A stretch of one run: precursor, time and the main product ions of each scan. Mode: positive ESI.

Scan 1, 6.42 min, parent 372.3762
105.069 77
122.093 100
123.101 28
134.106 31
177.135 36
187.142 33
190.165 30
218.189 35
227.122 43
227.157 30
251.207 28
256.167 30
258.145 33
258.186 71
259.190 36
260.200 39
266.927 28
274.212 28
305.137 30
331.226 93
332.227 49
342.278 33

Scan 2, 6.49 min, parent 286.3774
139.994 79
147.117 70
170.150 100
174.000 80
183.125 91
193.054 77
196.174 84
222.906 73
240.951 96
243.089 91
267.210 73
284.292 62
284.337 91

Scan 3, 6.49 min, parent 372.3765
105.071 52
121.063 21
151.004 20
181.047 25
187.175 21
193.060 22
211.060 21
227.127 74
249.115 26
258.990 20
260.203 24
261.213 23
262.173 24
283.083 20
284.260 20
302.705 23
315.193 30
317.288 23
331.223 100
332.228 43
370.292 31
370.382 30

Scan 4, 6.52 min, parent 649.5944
140.907 7
163.154 7
183.111 8
207.099 53
211.066 7
212.068 7
249.193 7
319.241 8
323.278 9
331.227 44
332.228 45
333.227 12
336.190 7
337.235 100
338.238 22
340.241 7
341.216 12
345.246 9
353.201 11
359.190 7
367.195 8
507.298 7

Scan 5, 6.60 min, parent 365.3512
98.976 30
100.928 36
111.078 33
123.077 35
123.110 29
187.840 33
201.138 29
211.891 29
215.145 30
226.941 32
227.160 38
227.910 38
261.059 32
273.067 33
282.207 33
286.317 74
299.126 36
363.159 26
363.188 37
363.255 100

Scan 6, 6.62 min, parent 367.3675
95.057 9
121.065 8
135.077 10
147.083 8
161.109 10
161.132 9
164.083 9
183.095 10
193.164 7
205.165 7
209.119 8
227.060 8
227.131 10
275.271 8
293.173 10
301.204 10
324.324 17
325.334 6
328.255 10
347.009 7
365.115 9
365.265 100

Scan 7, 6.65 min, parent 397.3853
98.030 16
113.021 100
114.972 18
123.083 14
169.085 27
170.092 39
171.005 13
175.138 13
183.111 15
187.091 14
199.095 15
202.081 13
211.092 15
214.914 14
250.174 14
289.256 18
293.171 13
305.237 14
310.313 14
321.202 13
379.222 14
379.282 73

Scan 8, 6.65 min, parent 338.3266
95.084 18
96.047 24
108.045 19
151.150 20
172.112 37
173.109 18
174.089 24
195.075 18
195.125 20
200.105 100
201.107 20
202.129 18
208.108 24
215.133 21
235.137 19
246.186 19
247.186 18
268.173 23
271.192 24
275.106 18
319.226 19
322.244 20

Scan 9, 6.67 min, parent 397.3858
60.021 22
113.021 76
141.052 24
151.077 21
170.093 58
173.096 34
187.100 22
191.106 34
193.197 24
195.116 39
199.093 33
201.098 21
209.131 38
239.121 25
261.217 22
329.652 23
338.144 22
368.309 25
379.293 100
380.295 34
395.255 29
395.311 26

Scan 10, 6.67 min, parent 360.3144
95.994 68
151.036 70
166.077 96
174.975 75
181.095 74
191.107 85
195.100 92
205.079 92
208.013 100
208.981 75
226.965 70
235.167 89
247.061 81
266.270 85
282.250 91
301.132 70
332.200 98
332.697 81
340.179 89
341.211 85
358.135 81
358.248 70

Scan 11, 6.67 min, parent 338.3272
95.087 13
105.068 32
134.087 12
163.042 13
172.113 47
172.139 13
177.106 13
186.087 12
200.107 100
207.101 12
227.088 12
235.134 23
242.155 18
245.229 13
256.176 15
266.209 15
270.189 23
275.730 12
288.083 12
293.178 12
310.355 12
338.331 12

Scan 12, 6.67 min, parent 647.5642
133.066 70
163.149 56
171.117 62
187.107 63
191.140 62
199.145 60
226.955 88
258.145 63
265.171 81
312.117 56
313.218 60
325.126 75
331.229 73
351.184 66
359.141 67
360.232 64
371.224 62
375.264 58
486.370 70
507.204 64
548.816 66
645.319 100

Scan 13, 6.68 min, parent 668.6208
213.098 4
270.993 4
331.223 38
332.227 14
333.227 5
360.230 100
361.235 29
363.245 6

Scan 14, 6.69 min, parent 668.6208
137.090 7
192.148 7
197.125 7
223.088 7
307.194 8
331.224 43
331.272 8
331.355 7
332.228 13
338.057 9
340.230 7
360.229 100
361.237 39
361.301 8
362.234 23
362.308 7
377.113 8
385.216 8
540.319 7
551.121 8
665.439 8
666.245 7

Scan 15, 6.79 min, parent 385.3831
105.069 76
168.088 68
185.136 98
189.049 85
199.147 68
213.167 65
215.141 73
219.055 68
226.905 68
271.222 65
278.103 74
302.888 76
309.734 71
315.190 79
325.269 69
337.254 85
340.292 77
343.235 89
364.906 71
369.172 100
382.300 77
383.319 73

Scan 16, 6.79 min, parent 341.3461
95.080 60
107.100 79
133.103 81
140.149 59
143.071 76
185.028 62
187.017 62
194.078 70
203.961 83
211.002 64
231.093 100
234.755 71
264.219 78
267.265 49
295.130 59
306.236 70
323.234 57
326.297 56
339.195 56
339.291 65

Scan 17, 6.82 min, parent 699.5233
135.080 47
177.148 40
213.138 53
237.084 40
241.114 51
298.107 52
300.193 39
301.104 46
309.209 47
345.246 47
369.156 70
380.039 69
419.251 43
437.906 52
571.289 49
663.745 55
676.359 44
683.248 42
690.930 42
696.356 49
697.399 50
697.448 100

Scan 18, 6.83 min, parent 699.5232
157.088 92
222.084 74
226.957 63
232.878 68
282.106 63
289.043 74
298.228 71
305.188 78
356.904 68
360.216 100
385.170 73
394.206 63
401.230 66
423.257 66
443.231 68
493.371 66
522.371 67
681.278 71
683.711 64
696.218 67
696.406 92
697.433 88

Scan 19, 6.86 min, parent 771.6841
135.080 11
136.090 12
158.972 13
164.149 10
191.141 100
191.189 10
192.144 38
225.080 11
226.950 13
232.150 9
250.176 9
312.243 9
345.238 15
381.289 11
432.175 10
450.246 9
475.192 9
494.278 9
501.252 10
543.241 10
687.108 11
698.407 10

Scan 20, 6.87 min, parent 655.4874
103.021 34
149.044 41
158.969 41
275.168 31
315.186 33
315.886 38
335.127 33
345.243 80
376.958 40
430.914 32
436.126 39
467.292 36
481.402 32
498.241 34
526.897 36
546.241 42
568.363 34
571.242 32
572.817 34
601.405 33
635.886 34
653.425 100

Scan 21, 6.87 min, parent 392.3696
147.079 53
149.021 84
166.085 27
167.042 29
173.097 55
176.058 28
203.186 27
222.108 27
231.129 28
248.094 31
251.203 30
281.134 37
293.188 38
311.161 31
331.221 53
331.913 28
335.931 31
347.921 28
366.150 34
377.348 30
389.688 28
390.267 100

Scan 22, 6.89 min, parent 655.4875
135.080 68
198.957 48
226.947 53
237.145 53
240.101 52
275.066 55
309.203 56
315.101 63
327.219 49
332.227 72
345.238 56
347.257 59
349.175 100
350.036 52
350.183 92
352.251 51
432.887 52
547.963 53
643.783 51
652.389 71
653.431 69
653.772 57

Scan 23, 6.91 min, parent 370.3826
98.095 9
111.120 9
116.069 9
138.021 9
144.102 29
155.132 9
168.142 8
183.068 9
219.058 8
283.116 8
299.707 10
309.205 100
310.212 14
311.211 14
312.739 11
321.773 9
323.903 8
325.312 8
326.253 8
352.286 55
353.286 23
353.331 8

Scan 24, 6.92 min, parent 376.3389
135.049 6
164.077 6
166.123 5
178.913 6
181.097 5
182.135 6
197.094 5
199.066 5
202.067 5
221.086 5
235.151 5
237.091 9
246.111 5
248.141 5
255.193 6
256.931 5
263.123 5
299.198 5
309.204 100
310.210 30
311.211 5
374.051 5

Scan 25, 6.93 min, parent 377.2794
145.094 5
163.080 5
206.972 6
237.102 6
249.148 5
297.215 5
307.197 5
309.203 100
310.206 8
311.212 8
325.194 6
361.274 6
375.094 4
375.251 38

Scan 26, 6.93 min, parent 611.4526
69.885 21
131.072 24
146.131 23
161.139 20
238.108 22
309.206 100
310.210 30
321.244 21
325.221 21
325.295 20
326.242 46
327.102 21
327.232 31
328.994 21
353.162 20
369.171 20
405.157 24
430.014 19
481.222 21
548.964 20
592.391 21
609.399 44

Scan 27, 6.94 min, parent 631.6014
309.202 27
311.214 5
345.239 100
346.243 22

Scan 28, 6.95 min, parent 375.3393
86.935 9
131.083 10
147.117 10
161.131 8
183.119 9
209.128 8
219.084 9
229.031 11
233.042 7
244.167 7
251.165 8
255.240 7
259.114 7
305.209 9
309.204 100
310.205 20
324.957 10
347.212 8
349.195 7
355.255 7
373.194 8
373.256 8

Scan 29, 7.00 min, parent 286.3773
99.113 29
111.117 88
127.152 31
135.006 29
143.083 28
146.969 32
149.139 32
155.104 27
187.158 30
199.119 28
199.170 29
214.089 29
215.197 39
242.243 30
243.058 32
247.953 32
261.155 30
262.111 38
268.150 27
284.219 27
284.299 30
284.328 100

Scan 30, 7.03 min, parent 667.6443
124.134 6
159.082 8
173.085 7
209.073 6
215.109 6
217.089 6
220.937 6
226.952 10
247.733 6
268.903 7
305.202 6
321.134 6
340.287 6
345.242 100
346.240 37
347.240 7
349.184 11
353.158 6
361.137 7
400.202 7
642.116 6
652.392 6

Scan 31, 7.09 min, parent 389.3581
149.021 74
151.008 41
167.037 40
173.030 39
221.150 44
227.147 51
253.878 44
265.173 39
273.148 47
280.237 47
290.214 42
291.218 39
293.225 48
309.205 100
309.247 42
310.213 63
324.964 45
331.785 46
332.239 50
342.250 38
367.224 40
387.743 80

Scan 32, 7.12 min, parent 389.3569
135.116 27
144.094 26
149.020 35
151.145 25
167.034 28
173.124 23
189.128 25
215.004 27
215.039 32
220.932 37
221.150 33
241.193 25
267.062 25
269.255 35
309.203 100
311.231 31
313.263 24
365.689 27
386.317 25
387.250 59

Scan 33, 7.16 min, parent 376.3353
121.063 71
137.096 69
163.135 69
168.976 88
177.047 86
189.087 72
192.181 93
203.168 78
212.969 76
217.124 69
226.036 79
245.110 76
263.094 79
264.128 76
306.886 64
309.203 79
311.143 67
332.261 83
355.195 76
359.249 84
374.225 100
374.306 90

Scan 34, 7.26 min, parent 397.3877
66.929 30
113.017 28
121.067 28
130.042 30
141.057 30
142.064 100
149.095 29
191.107 30
197.083 35
212.108 39
221.112 29
239.141 28
247.236 30
264.228 30
283.170 28
349.853 32
351.299 30
369.272 44
379.284 56
381.306 42
395.306 49
397.390 54

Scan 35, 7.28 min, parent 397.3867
113.020 97
123.081 100
142.060 80
155.139 54
171.065 50
175.048 49
178.990 52
183.064 48
204.051 52
253.149 80
254.249 48
257.154 48
339.088 56
351.245 57
357.166 52
370.878 51
379.289 97
380.384 54
381.304 49
381.350 56
394.296 50
395.289 51

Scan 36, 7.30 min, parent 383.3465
93.069 49
119.085 68
125.018 74
133.066 43
145.096 51
196.109 61
220.943 50
226.149 42
247.092 43
265.150 49
278.182 42
279.837 43
295.204 48
307.185 47
308.257 54
312.144 41
318.670 72
322.257 59
345.197 66
360.245 44
367.231 54
381.299 100

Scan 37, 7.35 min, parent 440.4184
185.077 68
189.134 43
193.126 39
198.088 84
212.105 59
217.074 36
254.151 50
259.115 38
294.241 37
296.198 60
297.207 94
312.189 47
314.213 54
326.214 81
326.910 36
329.192 45
330.204 36
365.266 37
367.285 37
418.705 38
422.296 100
437.231 58

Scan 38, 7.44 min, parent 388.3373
123.085 86
149.136 100
150.095 60
181.123 79
194.111 86
212.125 57
222.190 81
223.081 64
237.927 57
244.858 71
245.100 68
257.114 65
258.112 67
301.072 59
310.214 62
319.044 62
319.898 67
325.828 68
343.212 60
347.828 76
369.246 67
371.227 68

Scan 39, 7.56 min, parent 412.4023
144.102 15
145.104 7
173.096 6
191.176 6
199.156 6
204.089 6
209.190 9
227.198 6
272.248 6
295.185 6
331.261 6
345.942 6
352.285 100
353.285 18
353.338 6
354.294 7
380.307 10
384.147 6
393.277 7
395.284 8
397.310 8
410.385 6

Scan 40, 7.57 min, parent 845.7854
269.958 9
288.921 8
356.205 11
359.107 7
374.265 31
400.876 9
405.190 8
416.904 7
434.289 100
435.292 78
436.300 11
441.294 9
463.271 8
471.262 8
507.137 10
668.234 9
669.263 8
709.045 8
742.253 8
795.891 8
806.954 8
808.022 12

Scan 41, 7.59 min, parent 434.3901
81.024 8
144.103 7
145.107 8
151.150 8
173.135 9
176.085 8
185.120 7
188.104 6
246.196 6
254.177 6
255.203 8
295.243 7
307.194 6
352.288 9
368.251 6
374.140 7
374.268 100
375.273 23
388.186 9
395.290 7
415.358 8
432.742 7

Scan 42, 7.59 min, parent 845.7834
135.001 4
165.009 4
220.932 5
226.947 5
243.058 4
267.131 4
273.178 5
350.237 4
352.281 4
374.265 19
375.271 5
409.157 4
415.212 5
434.289 100
435.289 31
435.345 4
436.290 6
443.491 5
532.287 4
583.236 5
601.288 4
696.290 4

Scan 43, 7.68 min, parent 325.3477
135.008 43
154.998 48
159.115 40
185.033 53
205.165 46
214.045 45
226.177 41
255.145 49
259.922 38
269.073 45
278.094 46
285.275 100
286.309 58
291.885 45
293.130 50
308.266 49
311.987 41
312.662 39
315.681 41
323.181 44
323.213 55
323.285 46

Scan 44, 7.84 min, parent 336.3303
94.065 16
127.032 10
134.065 11
141.092 11
152.107 10
164.066 10
179.144 12
182.868 10
203.072 13
207.098 11
210.104 13
220.925 14
224.128 100
230.070 30
235.087 11
247.204 10
275.197 14
294.108 14
303.092 12
309.024 11
311.835 11
315.150 11

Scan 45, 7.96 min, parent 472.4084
115.076 27
126.900 16
173.105 17
191.139 16
194.943 15
214.091 18
256.102 16
280.351 22
315.189 15
323.274 21
330.164 20
397.276 20
406.449 16
412.282 41
422.403 15
431.200 26
433.314 15
435.288 100
438.744 18
453.296 17
469.290 61
470.301 42

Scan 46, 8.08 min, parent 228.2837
85.068 48
97.972 58
102.950 44
105.953 63
128.954 56
130.873 49
143.931 46
145.953 52
158.956 71
160.992 59
163.944 58
186.956 47
194.130 56
199.076 68
200.858 47
210.221 100

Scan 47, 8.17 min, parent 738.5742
135.000 23
184.892 26
191.140 20
213.123 56
253.121 27
265.965 24
292.207 23
339.287 20
360.220 25
366.764 22
377.163 22
378.211 22
405.210 24
413.281 25
474.972 21
548.275 100
550.278 22
727.466 22
734.470 21
736.021 35
736.310 23
736.967 32

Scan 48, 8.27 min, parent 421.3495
95.081 49
117.055 61
124.122 40
140.083 56
153.054 43
158.964 41
167.181 42
189.131 47
208.102 45
226.956 67
279.160 47
305.252 45
307.306 42
354.271 49
368.370 44
379.137 49
379.800 47
383.189 41
399.329 52
419.240 59
419.277 100
419.762 61

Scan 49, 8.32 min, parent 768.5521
135.090 33
213.126 35
226.102 28
351.291 26
362.916 38
368.183 27
435.184 26
439.299 26
454.343 26
498.894 39
546.244 34
548.258 36
578.255 28
580.263 48
626.515 26
693.342 33
708.363 35
713.405 34
735.393 37
736.364 100
737.375 33
766.537 30

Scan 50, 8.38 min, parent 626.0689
158.964 40
177.118 100
203.100 38
220.929 49
265.213 43
294.184 53
309.238 42
347.258 48
358.904 40
424.895 42
432.975 43
455.226 60
490.673 55
583.282 39
617.402 42
617.939 42
618.414 45
619.880 41
622.414 39
623.305 52
623.366 71
623.929 45

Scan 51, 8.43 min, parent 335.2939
121.060 52
168.033 100
195.091 43
202.058 37
215.129 43
218.058 39
219.170 37
223.095 79
227.204 41
304.147 47
308.895 52
333.148 57
333.242 49

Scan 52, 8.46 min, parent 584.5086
188.104 81
272.078 72
309.207 68
341.053 51
361.355 60
363.271 74
414.301 72
415.250 56
431.044 82
471.148 54
479.226 75
485.144 54
510.321 59
514.288 100
562.377 60
568.419 63
573.406 75
573.891 78
574.912 74
581.339 47
581.909 76
582.408 60

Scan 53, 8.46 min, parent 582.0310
133.088 58
155.098 62
158.961 58
197.097 72
205.036 60
255.117 62
271.076 51
273.139 65
276.153 55
283.321 51
306.891 73
320.180 58
347.176 59
417.247 59
430.957 65
446.868 56
465.348 54
514.934 60
573.385 100
573.900 58
574.893 65
578.371 55

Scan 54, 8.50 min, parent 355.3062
109.100 58
123.083 57
137.136 43
140.109 44
165.083 43
171.002 48
189.159 49
194.114 52
213.103 42
253.188 63
286.054 61
288.920 59
313.360 42
321.178 47
325.252 52
331.297 100
332.110 42
332.759 44
336.256 49
336.295 47
337.195 45
345.237 45

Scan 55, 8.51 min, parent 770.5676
163.156 17
191.142 17
213.126 21
214.128 25
226.952 38
358.147 15
368.161 17
426.164 69
441.292 22
443.296 16
449.328 16
458.329 17
458.800 15
532.284 29
580.263 32
581.272 26
582.265 27
616.299 100
616.363 20
617.301 31
618.305 51
635.283 16

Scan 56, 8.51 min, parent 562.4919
133.086 74
166.092 55
181.952 58
211.118 58
220.932 58
231.089 54
232.132 54
244.090 67
249.900 54
263.130 53
288.927 65
299.044 62
303.159 55
332.262 80
349.115 53
479.324 58
531.299 55
538.399 59
551.872 64
559.336 54
559.894 100
560.386 91

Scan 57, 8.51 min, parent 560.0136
95.079 59
133.017 72
156.144 65
183.108 56
210.113 94
227.055 59
232.098 56
251.147 86
276.160 72
288.925 65
292.167 70
402.277 76
404.871 73
419.233 69
422.278 58
427.845 72
439.746 58
457.297 62
512.999 87
515.426 100
557.411 68
558.428 93

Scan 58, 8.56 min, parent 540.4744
158.963 85
200.951 52
226.952 86
227.952 59
232.120 58
251.132 59
298.181 50
328.898 49
339.283 91
344.265 75
364.448 50
388.289 70
417.244 56
417.736 53
423.231 53
496.301 55
498.497 55
498.986 56
517.308 52
532.823 58
537.873 100
538.381 60

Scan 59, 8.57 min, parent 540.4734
133.089 37
148.127 43
160.055 42
188.102 43
210.117 42
276.155 43
320.177 37
344.247 55
373.272 38
385.804 43
406.928 43
417.244 89
417.273 38
491.208 41
499.000 38
507.521 47
510.017 38
529.864 100
530.367 38
537.293 47
537.878 80
538.682 44

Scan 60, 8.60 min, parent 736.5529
149.133 13
163.113 9
191.142 12
192.148 11
213.127 43
226.949 9
339.290 15
340.288 8
401.209 8
418.292 12
419.290 11
432.174 9
518.342 8
535.805 7
542.296 8
543.294 8
546.260 100
547.259 52
548.260 14
548.373 8
693.215 8
733.472 12

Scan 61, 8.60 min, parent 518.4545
203.050 45
232.133 47
242.939 48
247.097 52
300.726 55
334.127 58
362.931 54
379.914 47
386.712 59
451.293 52
453.294 100
454.329 56
459.249 46
472.170 54
477.329 49
479.352 47
507.345 68
507.849 46
508.379 52
515.334 51
515.868 98
516.314 65

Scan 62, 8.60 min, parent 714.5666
135.080 42
136.086 22
148.129 9
149.098 17
159.118 10
162.103 10
163.149 30
191.144 100
192.149 29
269.159 11
413.182 9
419.940 14
574.296 14
575.287 11
602.284 82
603.285 20
604.298 16
630.362 14
658.343 62
659.345 35
693.467 10
711.430 17

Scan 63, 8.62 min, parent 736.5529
135.081 8
191.146 6
213.125 15
214.126 5
356.127 4
374.924 4
418.294 4
546.258 100
547.263 25
548.270 6
734.485 5

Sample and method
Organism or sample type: Cyanobacteria
Acquired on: maXis
Preparation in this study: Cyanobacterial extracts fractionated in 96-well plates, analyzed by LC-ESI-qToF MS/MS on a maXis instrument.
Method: LC-ESI-qToF MS/MS, maXis
Data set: Cyanobacteria
Repository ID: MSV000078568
